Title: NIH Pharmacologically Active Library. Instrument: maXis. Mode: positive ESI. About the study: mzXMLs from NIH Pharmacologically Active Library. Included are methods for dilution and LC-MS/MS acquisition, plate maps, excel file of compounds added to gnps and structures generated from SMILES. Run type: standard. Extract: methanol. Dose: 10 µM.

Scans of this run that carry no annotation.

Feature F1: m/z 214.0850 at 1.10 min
#m/z|intensity
73.0328|187
101.0044|284
119.9546|328
136.0721|1000
157.0144|224

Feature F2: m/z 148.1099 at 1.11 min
#m/z|intensity
105.0640|117
121.0382|436
130.0623|362
132.0790|1000

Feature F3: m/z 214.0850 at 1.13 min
#m/z|intensity
105.8849|46
136.0757|1000
138.1239|174
138.9680|477
139.9615|349
142.0841|303
147.0883|312
156.9797|385
161.0430|284
172.0898|174
201.0544|376

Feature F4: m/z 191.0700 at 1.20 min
#m/z|intensity
58.0129|147
100.0555|98
104.0567|186
105.0784|196
108.0162|559
114.0916|1000
115.0551|353
116.9566|422
129.9648|422
134.0974|333
148.0165|225
160.0543|363
160.0770|412

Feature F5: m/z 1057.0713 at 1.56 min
#m/z|intensity
136.0726|415
137.0804|220
211.0595|141
211.0797|62
360.0379|141
392.8787|87
397.9685|178
608.8939|125
619.1129|120
645.7300|183
675.9984|187
751.0052|91
757.2526|137
758.2607|95
825.6737|100
873.6786|71
876.2573|154
895.7129|104
910.5829|87
943.5248|137
943.9882|1000
944.0815|95
944.2892|129
944.7786|75
944.9744|141
945.0208|170
950.6302|133
1016.0821|104

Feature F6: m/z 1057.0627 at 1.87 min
#m/z|intensity
107.9627|267
136.0762|483
203.0691|417
498.7634|200
500.8014|300
524.8052|258
654.6979|375
682.6437|400
756.6174|100
770.7587|192
794.7307|150
878.6157|217
943.9688|1000
944.0081|675
944.0751|325
944.9957|400
945.9965|217
947.4172|133
961.4246|175

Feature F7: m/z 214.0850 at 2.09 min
#m/z|intensity
131.9235|291
136.0726|1000
167.0718|291
168.9706|236

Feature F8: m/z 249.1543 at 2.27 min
#m/z|intensity
82.0427|259
104.9682|422
115.0913|483
136.0723|1000
137.0777|388
140.9142|354
146.0927|250
147.0783|354
150.0623|250
152.9532|396
152.9877|396
156.0506|241
161.0958|414
161.9153|302
182.9316|457
220.9041|474
245.9400|319

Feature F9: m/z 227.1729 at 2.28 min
#m/z|intensity
54.0372|134
113.9029|94
114.0918|1000
115.0990|433
116.9715|188
120.9484|245
148.9429|161
149.0085|165
156.9769|143
170.0590|201
173.9221|210

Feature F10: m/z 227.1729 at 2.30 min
#m/z|intensity
51.9524|167
95.0490|146
98.9616|98
114.0912|1000
114.9528|160
115.0616|143
115.0958|157
115.1278|160
128.9527|112
151.8969|129
156.9773|157
158.9635|143
184.0535|146
184.9403|132
184.9701|112

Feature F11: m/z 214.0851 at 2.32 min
#m/z|intensity
100.9517|302
102.9998|181
118.9282|457
136.0746|1000
145.9585|448
147.0426|293
152.0443|414
158.9687|422
163.9636|164
170.9874|60
171.0265|181
171.9022|103
198.0463|302

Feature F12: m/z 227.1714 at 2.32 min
#m/z|intensity
87.0200|123
96.0745|206
97.0642|206
113.8671|171
113.9479|123
113.9734|206
114.0923|1000
115.0917|155
116.9526|234
122.9644|151
128.9664|147
135.1184|198
142.0701|373
152.0418|119
156.9675|79
164.9182|159
171.1124|67
183.1314|182
183.8729|67

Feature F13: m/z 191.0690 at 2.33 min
#m/z|intensity
50.0014|359
113.9670|455
114.0874|1000
115.0959|262
119.0498|345
120.9379|207
120.9860|297
147.0499|331
148.0484|310

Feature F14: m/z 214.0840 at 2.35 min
#m/z|intensity
53.9993|125
101.0036|385
112.9873|510
120.9509|438
127.0050|344
136.0739|1000
142.0723|396
154.9613|469
160.8764|417
172.9421|385
183.0854|469

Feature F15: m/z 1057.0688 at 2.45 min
#m/z|intensity
136.0741|1000
197.0164|40
422.9991|274
583.7129|282
584.7617|185
625.6513|314
818.4932|169
822.7410|177
829.9731|210
849.7402|266
851.1042|363
870.9847|250
898.0063|258
915.6335|266
943.7250|258
943.8840|145
943.9899|742
944.9868|202
946.0071|226
967.9078|73
970.2809|161
991.4937|177

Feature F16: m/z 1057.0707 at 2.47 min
#m/z|intensity
136.0706|394
149.1059|53
301.2166|468
374.0505|404
437.8729|394
685.7355|426
729.1622|128
742.0586|128
743.9520|277
748.4103|192
759.5869|138
761.9311|181
781.0423|202
829.2914|277
846.8538|277
868.7664|255
886.2479|383
902.0375|458
943.8297|351
943.9897|1000
944.0773|309
944.9734|223
945.0212|160
945.9772|245
947.3060|298
948.6604|138
949.6599|234
1012.0183|202
1024.4668|351

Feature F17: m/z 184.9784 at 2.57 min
#m/z|intensity
86.0331|339
97.9702|364
98.9628|1000
100.8936|240
100.9556|388
101.9419|281
101.9660|132
115.0275|355
116.9721|421
117.9792|347
127.8949|438
141.9560|397
174.9791|248

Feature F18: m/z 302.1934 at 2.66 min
#m/z|intensity
64.9071|171
90.1028|246
93.0723|203
94.0754|300
95.0881|246
102.0910|1000
105.0683|203
113.0719|235
113.9455|214
123.1171|508
124.1234|262
128.1064|198
138.9625|241
142.9870|198
152.9485|134
154.9538|187
165.0636|214
181.9023|171
204.0258|80
212.8877|70
214.8233|198
218.8768|230
223.1971|75
223.9441|70
237.8733|150
263.9021|305
269.7739|48
285.9934|241

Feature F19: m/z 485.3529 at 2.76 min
#m/z|intensity
102.0890|850
105.0745|495
110.8523|376
184.1709|677
234.8320|312
236.0445|215
239.0293|151
302.1951|559
303.1960|301
308.8539|376
328.2190|215
341.0161|161
341.2220|323
344.2213|301
371.8483|387
385.2755|495
386.2592|430
446.8613|365
485.3598|1000

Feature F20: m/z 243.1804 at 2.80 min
#m/z|intensity
96.0724|64
97.0190|67
102.0918|1000
103.0970|111
110.0991|101
119.0040|59
119.0388|65
123.0283|63
123.1163|463
124.1225|94
128.1084|257
156.1355|59
174.8976|54
183.9185|62
212.8849|62
227.0676|52

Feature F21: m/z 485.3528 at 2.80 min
#m/z|intensity
57.0438|227
98.0963|227
102.0911|1000
121.0997|197
123.1154|212
128.1111|217
184.1731|212
189.0172|172
209.9244|172
211.9219|151
219.0978|177
239.0322|197
302.2000|449
303.1907|146
326.8283|91
356.8083|126
367.1384|187
424.3199|268
442.7302|86
443.0150|151
448.8109|116
485.3596|596

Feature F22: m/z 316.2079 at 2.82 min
#m/z|intensity
87.9562|250
99.0430|386
100.0516|216
102.0890|460
103.0885|273
103.9085|312
105.0519|278
115.0372|636
116.0435|216
116.1047|227
123.1231|369
126.0177|318
126.0534|466
128.1135|250
144.0671|193
151.9066|210
159.0658|682
161.0859|182
162.9327|193
176.0918|432
179.9879|227
194.9934|250
197.0751|227
208.2349|278
213.0474|261
216.1194|1000
218.1236|256
237.1310|205
246.1058|261
257.0057|278
260.0523|267
262.0623|261
263.0556|227
278.9286|239
300.1672|381
316.2118|284

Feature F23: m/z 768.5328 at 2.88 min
#m/z|intensity
102.0906|560
122.9532|330
123.1188|490
144.0696|370
184.1642|280
193.9693|280
195.1047|150
201.8765|410
202.0998|370
202.1339|260
224.0365|300
273.1747|340
279.1481|400
284.1787|410
302.1914|380
354.9645|170
385.2699|300
417.0926|400
437.8270|210
441.2362|330
449.3633|240
467.3577|280
467.9560|350
485.2580|150
513.2238|380
542.7564|370
576.7517|360
585.3397|270
586.7996|270
616.7521|260
628.4327|310
725.9837|220
768.5361|1000

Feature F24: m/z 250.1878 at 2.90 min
#m/z|intensity
47.0211|112
62.0559|108
71.9230|74
82.0212|100
100.0774|84
102.0916|624
103.0945|174
108.0971|96
109.0863|84
113.9604|76
116.1060|1000
116.9308|82
117.1124|86
118.9974|92
123.1178|624
124.1167|74
128.1088|221
129.1131|102
132.9474|100
136.0730|84
142.1268|186
143.0012|80
148.9867|94
152.9484|82
153.9012|88
158.1513|78
173.9643|78
181.9559|90
198.1887|76
234.9514|90

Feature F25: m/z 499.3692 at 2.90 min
#m/z|intensity
102.0898|879
103.8598|111
114.9697|525
116.1094|727
128.1109|414
142.1264|485
147.0737|162
208.9765|394
236.9930|323
255.0184|293
263.0555|455
291.0373|121
302.1982|344
308.8919|565
316.2092|293
320.8073|222
438.3225|525
441.1230|293
449.0846|222
478.7598|434
499.3708|1000

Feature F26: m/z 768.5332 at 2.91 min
#m/z|intensity
102.0918|469
170.9272|207
185.1729|177
302.1947|122
317.7772|226
340.0422|335
354.9680|146
385.2695|159
386.2724|213
438.8352|213
467.3359|165
467.9944|183
468.3260|195
468.3648|201
472.9852|268
493.7832|372
512.9304|207
513.8685|244
521.7491|79
546.0486|311
557.8557|91
585.3345|159
585.3826|256
586.3654|250
586.4039|213
620.5785|55
630.2948|152
685.4640|256
703.7448|219
762.9197|189
765.1754|232
765.8307|91
768.5330|1000

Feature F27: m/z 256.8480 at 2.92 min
#m/z|intensity
56.9506|86
95.0867|199
99.0480|355
100.0556|164
101.0299|176
102.0924|1000
103.0963|172
108.0784|145
123.1169|875
127.0431|172
128.1067|789
128.9526|160
133.0806|156
135.9268|125
138.9625|164
140.0769|199
145.0494|574
148.0699|180
162.0777|211
163.0700|160
179.9666|86
184.0966|141
184.1776|129
185.9240|98
194.9073|133
197.9759|176
199.1482|156
202.1073|824
203.1112|348
216.1147|148

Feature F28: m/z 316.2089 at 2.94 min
#m/z|intensity
62.0512|53
79.8936|57
91.0479|51
95.0870|108
102.0919|1000
103.0959|78
108.1010|78
113.0612|77
115.0382|370
116.0435|93
123.1167|433
124.1211|59
128.0838|59
128.1076|74
144.0288|63
145.0521|83
154.0284|68
163.0622|51
181.0869|59
183.0286|53
191.0391|69
202.1085|51
229.1234|78
239.0164|69
261.0642|66
286.0672|53

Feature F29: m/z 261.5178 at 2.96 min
#m/z|intensity
116.1097|353
116.1486|127
117.1030|353
119.9611|245
123.1177|1000
126.0569|520
127.0519|402
128.1041|529
132.9061|333
142.1297|451
143.1011|510
144.0647|510
145.0469|461
145.0914|294
159.1164|579
162.0725|392
162.9352|441
180.9129|412
188.1014|382
196.9269|598
202.1072|843
204.1080|353
225.9439|284
226.9113|137
242.1902|353
245.1729|177

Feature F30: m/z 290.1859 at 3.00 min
#m/z|intensity
95.0859|205
99.0442|218
100.0457|162
102.0886|319
108.0330|70
123.1172|703
124.1210|240
130.9950|201
132.0793|131
140.1360|52
143.0974|240
145.0473|1000
146.0570|227
150.0871|65
167.0439|188
175.8968|114
183.1125|179
184.1806|140
202.1071|703
206.8531|131
211.9829|144
228.1187|153
228.1427|131
231.1045|52
232.1253|157
233.0967|166
267.1554|197
275.0070|162
284.9042|92
